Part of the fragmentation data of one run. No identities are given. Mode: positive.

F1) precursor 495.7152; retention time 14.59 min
169.103:366 171.117:315 181.102:632 183.117:392 193.101:409 195.116:492 197.132:426 207.117:483 209.133:773 219.115:430 221.134:389 223.149:385 225.164:453 233.132:840 234.138:446 235.148:968 237.164:627 245.132:643 247.148:999 248.154:312 249.164:514 259.148:343 261.164:518 263.178:359 271.146:313 273.164:389 275.178:351 287.178:367 295.168:420 315.209:438 328.213:379 329.225:366 342.230:318 381.258:450 382.265:326 401.247:361

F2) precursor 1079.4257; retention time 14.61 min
491.327:115 492.330:35 495.324:78 509.337:45 535.316:80 553.328:999 554.331:286 555.333:35

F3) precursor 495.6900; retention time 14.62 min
181.101:500 183.116:363 185.133:367 193.101:353 195.118:400 197.132:344 207.116:758 208.122:356 209.133:763 211.148:385 219.117:576 221.133:518 223.148:707 225.164:529 233.133:634 235.148:999 245.132:415 247.148:657 249.164:458 259.149:344 261.163:496 263.177:321 273.164:386 275.178:369 285.163:353 287.179:326 295.168:541 299.179:423 301.196:381 303.207:356 329.224:510 341.226:315 343.241:344 367.242:301 381.257:506 435.303:330

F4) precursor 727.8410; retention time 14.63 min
207.209:60 266.249:72 285.258:222 286.261:103 292.262:69 302.283:170 303.289:75 344.290:48 362.304:242 363.304:84 364.322:56 442.272:41 495.325:52 550.498:106 551.502:68 552.506:47 568.508:473 569.515:142 570.517:57 586.518:999 587.521:438 588.526:117 590.550:47 709.525:136

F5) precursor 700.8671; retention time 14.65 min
261.257:43 263.236:45 279.269:63 306.279:86 438.291:47 555.496:60 559.507:999 560.509:465 561.511:89 572.502:120 586.518:42

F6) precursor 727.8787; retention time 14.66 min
207.210:64 266.250:74 285.257:185 292.265:47 302.284:110 303.283:41 344.291:75 362.305:191 363.306:43 442.271:49 495.325:166 496.328:50 513.331:84 547.191:42 550.495:150 551.503:84 551.922:34 554.329:36 568.506:500 569.511:179 586.473:40 586.519:999 587.519:350 588.529:105 589.529:40 600.531:35 648.474:83 666.481:46 700.535:50 701.537:49 709.526:92 710.534:33

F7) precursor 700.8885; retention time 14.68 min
191.180:52 205.196:37 279.271:50 280.270:46 306.276:49 438.298:44 559.506:999 560.510:398 561.512:129 562.509:59 572.499:76 574.507:46 586.515:53 587.517:53

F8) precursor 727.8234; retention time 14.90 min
207.213:51 208.215:46 283.239:36 285.259:206 286.258:70 302.283:122 303.289:56 344.293:98 362.303:212 363.308:35 503.321:46 541.449:41 550.499:126 551.498:51 552.509:41 568.507:379 569.510:200 570.516:65 575.503:35 577.605:38 586.517:999 587.521:524 588.525:149 648.472:31 666.483:32 668.489:33 700.530:50 709.527:53 710.537:37 713.521:31

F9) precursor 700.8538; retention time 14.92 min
263.237:35 279.268:97 306.278:61 307.286:34 395.252:45 536.480:33 541.449:93 542.452:37 554.488:49 559.508:999 560.511:385 561.513:80 572.500:132

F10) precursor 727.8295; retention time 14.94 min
207.211:46 266.247:75 278.246:41 285.257:236 286.260:72 292.264:68 302.283:154 303.289:57 344.295:78 362.305:137 363.307:51 442.273:36 541.458:33 550.496:213 551.496:63 568.508:450 569.510:243 570.515:85 586.518:999 587.522:339 588.524:111 590.548:36 600.530:31 648.474:41 666.487:49 700.525:39 701.527:59 709.528:39 713.527:42

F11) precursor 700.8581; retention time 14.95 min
259.240:39 279.268:50 280.273:51 306.278:106 337.274:39 395.259:49 559.506:999 559.644:30 560.511:349 561.513:133 562.518:53 568.509:43 572.502:55 573.507:32

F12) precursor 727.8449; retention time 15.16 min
249.218:32 266.247:42 285.258:180 286.260:66 292.262:94 302.284:123 303.289:35 344.293:57 362.306:170 363.308:58 550.497:146 551.503:47 568.507:411 569.507:161 570.512:54 586.518:999 587.520:340 588.525:82 589.531:39 648.474:32 666.484:30 709.523:34

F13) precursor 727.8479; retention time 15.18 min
207.211:80 266.249:49 285.256:98 292.262:32 302.284:99 303.288:44 344.293:41 362.305:120 363.311:60 442.272:56 550.497:139 551.501:61 568.508:305 569.512:221 570.517:47 586.517:999 587.520:327 588.524:106 700.526:49 701.535:37 709.521:55

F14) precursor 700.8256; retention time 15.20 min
279.268:93 306.279:85 395.255:42 438.297:48 536.477:30 555.488:46 559.507:999 560.510:417 561.516:128 562.512:33 572.502:52 573.504:31 586.520:61

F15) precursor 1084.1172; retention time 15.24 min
491.326:100 492.331:59 509.337:61 535.316:130 536.321:50 551.311:32 553.328:999 554.330:421 555.333:101

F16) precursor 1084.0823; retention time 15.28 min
473.317:35 491.326:123 509.335:73 535.316:99 536.321:70 551.310:111 552.314:31 553.328:999 554.330:444 555.334:86 559.502:31

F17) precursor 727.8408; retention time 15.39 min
207.210:60 249.224:33 266.247:85 278.246:53 285.256:181 286.259:49 292.262:80 302.284:171 303.290:68 344.293:71 362.304:175 363.306:56 442.270:45 550.495:126 551.500:110 568.507:387 569.511:227 570.515:52 586.518:999 587.521:485 588.524:127 648.471:39 666.481:53 667.486:35 697.530:32 700.524:82 710.528:38

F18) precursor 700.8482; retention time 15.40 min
261.257:60 279.270:82 306.278:75 307.283:48 554.486:33 559.507:999 560.509:510 561.514:137 572.500:123 573.506:60 586.515:46 587.523:61

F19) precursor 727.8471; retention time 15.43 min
207.210:40 219.204:31 249.224:34 266.248:74 285.257:106 286.260:51 292.265:38 302.283:141 344.294:53 362.304:189 363.309:49 442.272:38 550.496:173 551.503:76 556.066:31 568.507:463 569.508:215 570.515:58 586.517:999 587.521:549 588.523:125 589.532:64 636.522:41 648.472:61 700.526:52 709.526:40

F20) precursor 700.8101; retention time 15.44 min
279.267:76 285.256:30 306.280:118 536.473:32 554.484:36 559.507:999 560.509:426 561.512:54 572.499:44 573.504:39 586.519:36 587.528:30

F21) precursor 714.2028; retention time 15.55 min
207.211:158 278.247:102 285.258:259 286.256:100 302.283:268 304.301:197 330.276:60 348.289:310 349.291:138 350.305:119 428.253:52 536.480:199 537.484:77 554.493:525 555.471:137 555.492:126 556.466:74 556.503:315 557.509:112 559.514:72 560.507:61 568.507:76 572.502:999 572.726:56 573.506:349 574.515:509 575.518:255 576.519:56 586.518:124 587.520:70 589.393:65 697.524:76 701.530:57

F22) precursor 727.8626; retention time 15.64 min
207.211:76 266.250:66 285.257:210 286.264:42 292.262:72 302.283:182 303.287:49 344.292:40 348.288:33 362.305:218 363.307:33 442.272:38 550.497:174 551.502:83 568.507:405 569.510:198 570.512:47 586.518:999 587.520:448 588.524:84 589.529:47 648.475:55 666.481:35 709.525:69

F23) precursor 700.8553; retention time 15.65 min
261.258:33 263.237:44 279.270:41 306.279:106 307.281:45 395.253:40 438.296:36 554.491:34 559.507:999 560.509:441 561.511:80 562.521:31 572.505:32 573.507:53 586.518:69

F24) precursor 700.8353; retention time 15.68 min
279.270:38 306.280:170 307.282:34 321.277:30 395.256:42 438.299:38 554.499:37 555.494:37 559.507:999 560.511:459 561.514:108 562.521:35 572.507:61 573.504:69 586.518:55 587.521:32 698.570:56

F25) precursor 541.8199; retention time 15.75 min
199.123:42 200.131:130 205.196:35 337.264:999 338.267:348 339.270:37

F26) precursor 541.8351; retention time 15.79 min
200.131:90 205.196:58 337.263:999 338.267:207

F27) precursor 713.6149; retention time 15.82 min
207.208:65 252.231:58 253.235:63 266.246:71 278.249:95 285.257:400 286.260:109 287.270:84 302.284:285 304.300:67 313.268:86 330.279:83 348.289:206 349.296:61 350.308:83 536.478:153 537.482:80 538.495:96 541.450:80 542.450:69 550.496:69 551.505:64 554.489:407 555.496:133 556.505:335 557.513:139 568.507:272 569.509:219 572.502:999 573.505:411 574.516:639 575.522:246 586.516:418 587.521:274 588.530:73 695.510:91

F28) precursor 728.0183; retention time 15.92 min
207.212:81 266.246:49 285.257:138 286.260:50 292.262:52 302.284:89 344.293:49 362.305:142 363.307:61 442.272:30 525.381:37 550.495:172 551.499:73 568.507:484 569.511:193 570.514:54 586.518:999 586.730:34 587.520:421 588.528:127 637.527:37 666.484:32 692.134:32 700.529:58 709.526:54

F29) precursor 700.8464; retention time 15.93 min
263.238:42 279.267:99 285.257:30 306.278:75 395.258:35 554.492:32 559.507:999 560.510:427 561.515:106 562.522:41 573.507:46 586.515:54

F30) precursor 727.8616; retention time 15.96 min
285.257:232 286.262:80 292.263:40 302.284:114 342.278:41 344.296:32 362.247:35 362.305:156 363.308:33 522.263:36 522.501:33 550.497:207 551.501:106 568.507:439 569.510:176 570.514:35 586.518:999 587.522:423 588.526:110 589.533:40 648.467:55 666.481:34 701.534:34 709.528:34

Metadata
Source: Sorangium cellulosum
Instrument: maXis 4G
Study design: Method development for SPL-MS2, a data acquisition approach for LC-MS2 of myxobacterial extracts, compared with standard auto-MS2. Two Sorangium cellulosum strains were grown in several media, and extracts pooled from three biological replicates were measured in technical triplicate, together with medium blanks.
Strain: So ce38
Extract: culture extract
Method: auto-MS2
Medium: H medium
Dataset: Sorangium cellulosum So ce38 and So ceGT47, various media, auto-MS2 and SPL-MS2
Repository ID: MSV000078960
